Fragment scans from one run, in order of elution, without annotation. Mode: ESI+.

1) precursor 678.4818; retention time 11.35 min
>33%: 678.4830
8-33%: 676.9757; 576.4146; 663.5024; 133.0959; 460.8450; 213.0144; 465.3113; 388.2839; 446.2987; 562.4039; 569.4079; 439.3134; 466.3153; 425.2872; 430.3408; 614.4511; 313.2162

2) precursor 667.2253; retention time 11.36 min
>33%: 667.2247
8-33%: 395.2658; 548.8814; 467.3229; 432.2936; 562.8990; 664.5321; 446.8116; 475.3240; 526.8715; 665.3994; 642.4529; 410.7840; 630.4347; 158.9701
<8%: 288.1968; 296.7062; 601.0991

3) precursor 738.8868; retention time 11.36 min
>33%: 438.3092; 409.2819; 736.7675; 496.3515; 518.3743; 438.8033; 736.1955; 735.8719; 402.7797; 117.0971; 737.2845; 737.0244; 402.2773; 389.2709; 186.1307; 467.3322; 679.4930; 736.5272

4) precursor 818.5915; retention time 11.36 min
>33%: 818.5923
8-33%: 706.5110; 707.1960; 706.8530; 769.5389; 706.1830; 769.8945; 770.5609; 381.2584; 770.2247; 505.3522; 519.3552; 795.5676; 737.0121; 461.8143; 158.1129
<8%: 770.9916; 229.1632

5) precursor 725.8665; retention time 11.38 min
>33%: 725.8665
8-33%: 706.5199; 706.1832; 706.8569
<8%: 409.2888; 389.2701; 438.3063; 467.3282; 496.3545; 554.4024; 447.3156; 439.3104; 175.1420; 525.3784; 707.1848; 351.2448; 505.3573; 467.8347

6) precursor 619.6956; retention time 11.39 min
>33%: 619.6950; 540.0286; 487.8700; 496.3523
8-33%: 435.9808; 103.9372; 467.3254; 417.2495; 381.2538; 283.1169; 456.0145; 99.0883; 221.0223; 540.3719; 537.3492; 293.0402; 525.3840; 245.1206

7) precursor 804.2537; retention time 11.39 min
>33%: 804.2548
8-33%: 755.2187; 755.5597; 754.8788; 740.2040; 755.8944
<8%: 165.1057; 706.5262; 439.3045; 468.3312; 755.7068; 409.7868; 756.2239; 497.8396; 756.5502; 706.1931; 117.0965; 438.3085

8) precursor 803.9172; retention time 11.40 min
>33%: 803.9184
8-33%: 755.5443; 755.2220
<8%: 740.5352; 740.2070; 87.0495; 555.8843; 409.2859; 754.8849; 725.8635; 679.4885; 711.8641; 175.1418; 380.7602; 496.8639; 666.6349; 583.9494; 797.5545

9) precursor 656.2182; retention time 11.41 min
>33%: 656.2185
8-33%: 361.2414; 315.2134; 375.2582; 548.3822
<8%: 653.4781; 591.9331; 158.1054; 614.4543; 460.8280; 322.7307; 329.2135; 635.9876; 417.2855; 221.0121; 396.7704; 392.9406; 395.7665

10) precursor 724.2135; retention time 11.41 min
>33%: 721.1906; 496.3544; 720.8576; 467.3317; 554.3980; 505.3600; 721.8633; 525.3717; 389.2666; 380.2658; 409.2847; 706.2066; 525.8778; 621.4495; 721.5316; 447.3143; 351.2401; 117.0973

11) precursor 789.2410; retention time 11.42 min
>33%: 789.2427
8-33%: 740.5400; 740.8735; 740.2056; 741.2077
<8%: 741.8783; 725.5293; 447.3096; 741.5437; 366.7516; 431.7936; 562.8901; 380.7640; 233.1864; 740.7512; 770.5597; 405.2589; 409.2831

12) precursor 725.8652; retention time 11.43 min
>33%: 725.8669
<8%: 438.3078; 409.2841; 496.3502; 525.3718; 438.8090; 447.3127; 467.3307; 679.4916; 706.1897; 467.8336; 389.2661; 706.5153; 496.8502; 621.4509; 563.4030; 380.2662; 505.3576

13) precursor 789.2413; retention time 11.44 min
>33%: 789.2428
8-33%: 740.5414; 740.8727; 740.2114; 741.2128
<8%: 741.5383; 475.3319; 741.8698; 533.3818; 725.5180; 786.2518; 679.4821; 417.2867; 409.2955; 620.4538; 460.3220; 402.2711; 752.2719

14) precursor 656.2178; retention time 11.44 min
>33%: 656.2193
8-33%: 652.7071; 653.4588; 374.2418; 117.0991; 461.8098; 432.2976; 475.3158; 541.3718; 402.2791; 176.1482; 519.3627; 352.2476; 474.9797; 175.1444; 379.2516; 482.8367; 425.2747

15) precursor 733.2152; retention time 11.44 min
>33%: 447.3163; 438.3132; 460.3188; 117.0978; 438.8075; 518.8724; 518.3752; 547.8999; 313.2128; 380.2633; 496.3521; 409.2891; 467.3310; 375.2507; 191.0310; 389.2705; 467.8303; 401.7772

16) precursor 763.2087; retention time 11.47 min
>33%: 740.5421; 740.2101; 740.8784; 741.2114
8-33%: 706.1873; 741.5496; 707.1873; 759.5524; 740.9967
<8%: 759.9030; 706.5299; 759.2380; 739.5706; 715.2604; 726.2122; 165.1074; 736.2974; 738.7107

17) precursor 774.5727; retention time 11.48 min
>33%: 774.5711; 726.2100; 725.8712
8-33%: 725.5373; 726.5380; 726.8740; 482.8458
<8%: 569.4051; 424.2905; 409.2789; 371.2561; 570.4039; 755.2164; 233.1870; 467.8406; 727.2207; 496.3541; 737.5227

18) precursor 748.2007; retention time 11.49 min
>33%: 725.8695; 726.2076; 725.5378
8-33%: 726.5358; 726.8698; 727.2069; 706.1943
<8%: 725.9858; 745.5356; 715.2521; 746.5330; 744.5374; 703.5027; 726.3323; 706.5186; 745.2388; 727.5419; 157.1144

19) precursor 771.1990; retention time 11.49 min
>33%: 725.8699; 725.5368; 726.2032
8-33%: 726.5386; 726.8728; 395.2805; 700.0059; 351.2455; 769.5504
<8%: 748.6614; 175.1443; 741.2277; 233.1861; 390.2714; 727.2076; 438.8091; 726.1417; 721.4916

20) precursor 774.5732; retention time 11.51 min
>33%: 774.5741; 725.8709
8-33%: 726.2104; 725.5394
<8%: 726.8763; 540.3943; 726.5434; 453.3156; 703.7579; 593.4150; 402.2863; 447.3206; 727.2076; 656.9681; 158.9783; 389.2758; 728.5262; 419.2844

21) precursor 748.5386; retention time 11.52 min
>33%: 725.8750; 725.5388; 726.2069
8-33%: 726.5439; 726.8716
<8%: 744.8716; 745.2291; 727.2121; 746.5346; 725.7764; 727.5408; 744.9136; 745.5538; 725.6475; 726.0437; 745.8818; 715.0119; 115.0833

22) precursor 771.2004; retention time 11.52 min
>33%: 725.5345; 725.8730; 726.2029
8-33%: 726.5383; 726.8697; 424.2942; 467.3392; 496.3663; 409.2870
<8%: 482.3508; 569.4128; 438.3109; 172.1128; 539.8684; 419.3016; 727.5453; 726.0250; 179.1247

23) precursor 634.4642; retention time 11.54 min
>33%: 634.4606
8-33%: 226.9647; 158.9799; 489.3583; 624.0919; 631.6788; 158.9967; 319.8176; 423.2100; 437.3127; 623.4464; 115.1011; 424.3109; 632.4690; 363.2179; 177.0257; 366.7539; 484.0208

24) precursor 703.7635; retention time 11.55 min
>33%: 703.7640
8-33%: 701.8565; 158.9761; 667.4861; 648.4725; 691.5105; 666.9868; 699.5970; 410.2815; 702.1855; 634.4449; 572.8905; 90.9829; 199.1413; 421.9554; 393.9204; 700.5491; 166.1034

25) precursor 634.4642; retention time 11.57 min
>33%: 634.4615
8-33%: 163.0083; 158.9698; 329.2576; 90.9836; 473.3335; 626.9550; 622.0267; 533.8783; 560.4200; 377.9355; 518.8729; 297.1150; 227.9735; 239.1566; 519.8647; 555.7329; 187.1270

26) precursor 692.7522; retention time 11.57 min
>33%: 692.7557
8-33%: 678.2289; 432.2987; 691.1671; 688.9901; 629.7956; 596.4285; 153.0666; 417.2856; 678.4842; 319.1776; 664.9791; 667.5232; 496.8758; 651.1169; 564.8810; 464.3268; 468.8287

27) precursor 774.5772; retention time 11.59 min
>33%: 774.5775
8-33%: 726.2127; 725.8763; 725.5400
<8%: 726.5446; 453.3242; 409.2951; 726.8771; 482.3392; 727.2083; 424.2989; 554.9096; 569.4048; 395.2719; 402.2845; 433.3018; 366.2556; 511.8646

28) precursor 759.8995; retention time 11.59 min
>33%: 759.8993
<8%: 740.2064; 740.5541; 496.3672; 740.8930; 505.3692; 431.3052; 423.2044; 605.4445; 373.7683; 409.3008; 402.2857; 726.2520; 467.8412; 725.8652; 255.0673; 362.2321; 371.2492

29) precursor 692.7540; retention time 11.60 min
>33%: 692.7516
8-33%: 612.4484; 689.0629; 343.2549; 504.3608; 577.4094; 689.4905; 691.1783; 460.8254; 534.8748; 688.6530; 380.7729; 656.2390; 518.3845; 177.1243; 237.1739; 255.0782; 474.6655

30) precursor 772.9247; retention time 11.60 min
>33%: 725.5386; 726.2061; 725.8752; 726.5436
8-33%: 726.8784; 453.3215; 380.2622; 554.4130; 402.7843; 540.8976; 679.5070; 447.3224; 482.3433; 438.3209; 767.5674; 117.1027
<8%: 337.7266; 482.8403

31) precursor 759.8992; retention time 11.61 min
>33%: 759.8965
<8%: 496.3631; 409.2942; 740.5510; 97.0711; 518.3691; 740.8772; 467.3324; 563.4036; 723.5383; 547.3966; 322.2303; 641.9725; 681.7240; 692.7570; 371.2561; 576.4183; 634.4552

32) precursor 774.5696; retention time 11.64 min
>33%: 774.5696
8-33%: 725.8687
<8%: 726.2028; 726.5363; 725.5331; 424.7969; 726.8681; 651.4623; 482.3373; 423.2765; 361.2370; 737.5306; 540.8943; 438.3018; 467.3299; 389.2689; 99.0822; 380.2674

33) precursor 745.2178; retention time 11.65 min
>33%: 745.2159
8-33%: 725.8734; 725.5367; 726.2043; 726.5446
<8%: 467.3366; 351.2355; 99.0853; 409.2834; 741.5689; 233.1847; 525.3755; 679.4899; 726.8685; 322.2219; 389.2704; 738.5321; 741.2179

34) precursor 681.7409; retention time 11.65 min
>33%: 681.7396
8-33%: 667.4728
<8%: 432.2984; 409.2935; 540.3740; 431.2971; 584.4249; 99.0847; 343.2359; 549.3766; 179.1247; 592.4044; 419.2746; 532.1472; 447.2918; 511.8600; 666.9741; 506.7170

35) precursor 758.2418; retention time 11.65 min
>33%: 438.3150; 467.3246; 576.4095; 460.3194; 496.3629; 634.4606; 117.0962; 496.8541; 665.4872; 317.2097; 460.8243; 409.2956; 525.3762; 373.7558; 375.2628; 547.3961; 576.9127; 666.4859

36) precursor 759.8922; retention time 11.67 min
>33%: 759.8918
<8%: 460.3216; 447.3111; 439.3101; 549.3873; 740.5383; 431.2985; 607.4348; 518.3667; 547.3937; 409.2841; 563.4031; 576.4136; 679.4954; 555.4040; 150.1079; 621.4506; 725.7825

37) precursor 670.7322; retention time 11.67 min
>33%: 670.7346
8-33%: 668.4544; 667.4385; 90.9816; 532.7099; 467.8375; 438.8127; 621.6717; 667.2603; 664.7183; 201.1494; 424.2932; 510.3727; 569.9123; 402.2722; 453.3063; 511.3620; 512.3300

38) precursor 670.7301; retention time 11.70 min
>33%: 670.7301; 668.4376
8-33%: 576.4171; 381.2427; 668.1634; 667.4297; 667.7333; 540.8872; 518.3687; 343.7294; 667.4842; 417.2922; 422.2833; 626.3434; 649.4679; 165.1080; 668.2272; 496.3544

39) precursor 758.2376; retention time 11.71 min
>33%: 467.3257; 431.3005; 438.3063; 117.0945; 409.2876; 373.2529; 409.7899; 612.4429; 489.8436
8-33%: 380.2656; 447.3122; 505.3530; 740.2733; 161.1263; 491.3405; 460.8207; 460.3227; 402.2800

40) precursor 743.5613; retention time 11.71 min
>33%: 409.2899; 740.5416; 467.3275; 389.2706; 679.5001; 186.1330; 525.3737; 505.3623; 680.4943; 409.7879; 740.8834; 439.3055; 741.2124; 371.2560; 737.5353; 468.3277; 496.3543; 448.3164

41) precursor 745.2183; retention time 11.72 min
>33%: 745.2183
<8%: 409.2856; 447.3120; 737.5371; 438.3081; 725.5359; 409.7887; 725.8715; 117.0968; 496.3497; 467.3274; 467.8315; 389.2654; 726.2030; 525.8807; 505.3617; 563.4052; 497.3647

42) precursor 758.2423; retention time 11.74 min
>33%: 409.2841; 431.2980; 375.2544; 489.3510; 380.2644; 621.4586; 723.5240; 755.5646; 431.8040; 439.3071; 402.2840; 351.2487; 467.3322; 317.2119; 433.3014; 563.4100; 447.3159; 583.4135

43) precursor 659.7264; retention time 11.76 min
>33%: 659.7334; 656.2242
8-33%: 467.3294; 453.3137; 468.3344; 540.3873; 416.9677; 595.7635; 255.0701; 571.4633; 403.7708; 647.9906; 656.7292; 657.4070; 607.4320; 344.2357; 382.7673; 415.7791

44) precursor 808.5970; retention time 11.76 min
>33%: 808.5961
8-33%: 759.8920; 760.2369; 759.5662; 760.5597; 744.8980
<8%: 395.2712; 547.4037; 760.9017; 591.9170; 745.2068; 744.2727; 187.1364; 591.4350; 583.9728; 402.7807; 619.4362; 728.5684

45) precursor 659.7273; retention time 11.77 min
>33%: 659.7295
8-33%: 99.0850; 331.2344; 497.3553; 641.4740
<8%: 468.3259; 516.3854; 656.2354; 201.1391; 322.2071; 309.7030; 327.2387; 518.3751; 387.7621; 431.3197; 487.2233; 569.4027; 321.2206

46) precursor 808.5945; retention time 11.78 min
>33%: 808.5962
8-33%: 759.8925; 760.9053; 760.5690; 760.2267
<8%: 759.5555; 670.4695; 745.2057; 417.2863; 466.3232; 576.4214; 761.2262; 744.8787; 371.2607; 612.4304; 548.4020; 753.5457; 475.3536

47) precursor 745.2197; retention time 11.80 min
>33%: 745.2200
<8%: 496.3591; 737.5436; 409.2888; 525.3820; 447.3171; 380.2658; 467.3351; 438.3112; 583.4261; 621.4529; 389.2715; 496.8616; 679.4982; 467.8343; 244.1772; 641.4684; 438.8140

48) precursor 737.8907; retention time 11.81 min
>33%: 447.3134; 496.3530; 467.3325; 186.1341; 409.2875; 438.8137; 438.3111; 525.3797; 603.4406; 505.3620; 175.1425; 409.7972; 553.4000; 554.4075; 380.2707; 467.8399; 233.1875
8-33%: 371.2594

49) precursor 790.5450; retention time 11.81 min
>33%: 745.2202; 744.8840; 745.8855; 745.5521
8-33%: 788.9246; 746.2257; 424.7983; 788.5895; 409.2942; 627.4422
<8%: 746.5676; 322.2260; 482.3432; 215.1655; 424.2920; 467.8335; 747.5592; 787.8080

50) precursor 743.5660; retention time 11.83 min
>33%: 496.3602; 409.2889; 467.3338; 447.3162; 438.3112; 467.8380; 496.8579; 380.2656; 438.8122; 389.2719; 737.5421; 554.3992; 525.3798; 186.1354; 409.7894; 679.4982; 351.2465; 313.2150

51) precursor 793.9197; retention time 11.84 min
>33%: 793.9211; 745.2162
8-33%: 745.5524; 745.8865; 744.8844; 746.2206; 366.2543
<8%: 511.3676; 186.1355; 748.9609; 746.7150; 745.6299; 791.3832; 725.8633; 496.3593; 496.8628; 512.3837; 746.5674

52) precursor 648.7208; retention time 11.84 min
>33%: 648.7188
8-33%: 540.3841; 343.2366; 444.3151; 374.2543; 327.2450; 645.7050; 323.2259; 424.2940; 518.4019; 533.3732; 607.4514; 496.3504; 645.2554; 431.8173; 526.3716; 289.1750; 414.0984

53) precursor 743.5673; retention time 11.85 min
>33%: 438.3094; 467.3345; 505.3629; 496.8582; 496.3567; 525.3806; 554.4066; 447.3171; 409.2911; 737.5384; 380.7656; 389.2752; 554.9024; 583.4178; 409.7872; 215.1546; 380.2666; 117.0971

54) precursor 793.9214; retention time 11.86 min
>33%: 793.9177; 745.5525; 745.2197
8-33%: 744.8914; 745.8896; 746.2189; 746.8933
<8%: 380.2690; 511.8597; 749.0588; 719.5548; 409.2968; 373.2629; 424.2972; 438.3078; 255.1723; 467.8301; 219.1528

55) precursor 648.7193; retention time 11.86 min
>33%: 648.7164
8-33%: 151.0980; 327.2504; 637.9545; 645.7144; 185.1266; 81.0752; 365.7195; 482.8669; 591.9220; 488.6769; 186.1369; 346.1763; 548.3821; 592.4300; 561.0795; 445.2979; 518.3751

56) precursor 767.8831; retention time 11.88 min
>33%: 745.2178; 744.8846; 745.5496; 745.8829
8-33%: 764.5709; 765.2278; 746.2344; 764.9030; 745.3780
<8%: 764.2331; 745.6807; 195.8120; 586.0882; 765.6240; 396.9684; 409.2843; 744.9813; 221.0136

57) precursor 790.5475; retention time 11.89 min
>33%: 745.2170; 745.5546; 744.8824; 745.8859
8-33%: 482.3412; 746.2153; 337.2250; 322.2330; 157.1324; 328.2166; 460.3255; 511.3548
<8%: 525.3775; 598.4290; 467.3262; 313.2164; 541.3942; 569.9053

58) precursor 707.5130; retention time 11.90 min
>33%: 707.5090; 404.2661; 439.2894; 348.2319; 247.0616; 373.2433; 435.2694; 504.3543; 693.9833; 440.9760; 642.9797; 505.8454; 548.8881; 477.3401; 421.9715; 705.5354
8-33%: 294.1931; 395.7731

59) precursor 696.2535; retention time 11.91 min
>33%: 696.2578; 461.3179
8-33%: 405.2762; 354.9943; 570.9168; 678.4927; 410.7856; 417.8166; 187.1255; 351.2271; 686.4919; 410.9450; 511.3963; 429.1569; 692.6876; 425.9670; 576.7410; 681.7267

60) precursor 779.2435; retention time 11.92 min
>33%: 779.2422
8-33%: 760.2361; 760.5611
<8%: 759.8911; 489.8507; 587.1238; 409.2885; 679.4976; 759.5606; 90.9840; 568.4020; 744.0328; 487.3489; 631.2032; 705.4181; 466.3359; 372.2648; 468.3687

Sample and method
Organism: Mus musculus
Acquired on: maXis
Treatment: 2FL in drinking water
Method: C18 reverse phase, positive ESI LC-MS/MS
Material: feces
Time: day of treatment: d5
Treatment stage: Treatment
Keywords: Metabolomics
